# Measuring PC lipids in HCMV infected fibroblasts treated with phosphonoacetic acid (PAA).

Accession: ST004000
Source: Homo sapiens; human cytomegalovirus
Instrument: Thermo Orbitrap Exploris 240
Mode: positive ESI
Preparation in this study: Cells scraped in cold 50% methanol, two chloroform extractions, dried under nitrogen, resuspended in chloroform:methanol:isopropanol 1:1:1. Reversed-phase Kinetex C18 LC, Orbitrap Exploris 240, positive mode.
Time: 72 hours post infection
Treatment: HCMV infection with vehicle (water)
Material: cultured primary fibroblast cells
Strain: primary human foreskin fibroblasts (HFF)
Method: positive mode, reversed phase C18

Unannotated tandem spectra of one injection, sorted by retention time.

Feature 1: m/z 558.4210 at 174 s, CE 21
<pre>
• 59.0492  12%
• 191.8098  12%
• 202.0775  100%
• 339.6927  13%
• 449.6896  12%
• 501.1256  13%
• 512.9503  17%
• 558.4204  16%
</pre>

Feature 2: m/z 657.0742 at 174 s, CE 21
<pre>
• 78.0485  12%
• 80.9477  100%
• 157.8847  11%
• 164.0155  11%
• 202.0776  90%
• 238.8264  12%
• 317.9665  11%
• 339.4218  14%
• 599.1149  14%
• 622.0529  13%
• 657.0731  61%
</pre>

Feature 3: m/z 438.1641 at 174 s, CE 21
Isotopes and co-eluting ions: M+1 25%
<pre>
• 55.4996  14%
• 62.5230  12%
• 80.9482  14%
• 85.3486  12%
• 86.8438  12%
• 104.6316  11%
• 109.6543  12%
• 196.2828  13%
• 202.0779  100%
• 222.7047  12%
• 380.0831  12%
• 413.5912  12%
</pre>

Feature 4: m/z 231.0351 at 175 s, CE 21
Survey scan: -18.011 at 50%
<pre>
• 131.9978  6%
• 187.0086  11%
• 199.0097  8%
• 201.0246  8%
• 203.0850  40%
• 217.0194  100%
• 231.0351  92%
</pre>

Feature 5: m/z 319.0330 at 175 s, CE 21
<pre>
• 60.0443  18%
• 67.0824  17%
• 162.1205  14%
• 196.1463  17%
• 203.0855  100%
• 225.0049  16%
• 275.0075  18%
• 305.0178  82%
• 319.0335  50%
</pre>

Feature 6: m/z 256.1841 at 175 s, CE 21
<pre>
• 80.9478  4%
• 88.0758  4%
• 194.0092  15%
• 256.1843  100%
</pre>

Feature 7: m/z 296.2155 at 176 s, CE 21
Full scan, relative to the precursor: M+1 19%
<pre>
• 121.0807  6%
• 125.1074  18%
• 154.8923  6%
• 207.1858  35%
• 296.2155  100%
</pre>

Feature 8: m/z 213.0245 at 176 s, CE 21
<pre>
• 70.0797  12%
• 92.9638  11%
• 143.9534  10%
• 159.0097  11%
• 167.9029  12%
• 183.0140  13%
• 201.0245  100%
• 203.0849  60%
• 213.0249  19%
</pre>

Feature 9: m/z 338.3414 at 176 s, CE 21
<pre>
• 101.0339  10%
• 138.8546  11%
• 190.9438  9%
• 264.1081  12%
• 338.3418  100%
</pre>

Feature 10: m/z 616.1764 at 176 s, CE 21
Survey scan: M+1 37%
<pre>
• 117.0913  6%
• 275.1508  5%
• 291.7322  4%
• 336.9976  4%
• 430.3590  4%
• 482.4255  5%
• 499.4543  5%
• 557.1627  6%
• 557.8724  5%
• 599.4355  6%
• 616.1765  100%
</pre>

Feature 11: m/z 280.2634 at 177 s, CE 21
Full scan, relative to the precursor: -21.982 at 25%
<pre>
• 100.9298  10%
• 280.2637  100%
</pre>

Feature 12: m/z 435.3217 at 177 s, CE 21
<pre>
• 98.9843  83%
• 115.8704  77%
• 149.0725  67%
• 238.1456  75%
• 270.2424  60%
• 304.3012  73%
• 306.7655  74%
• 318.9414  100%
• 332.9574  75%
• 358.9655  75%
• 402.0676  69%
</pre>
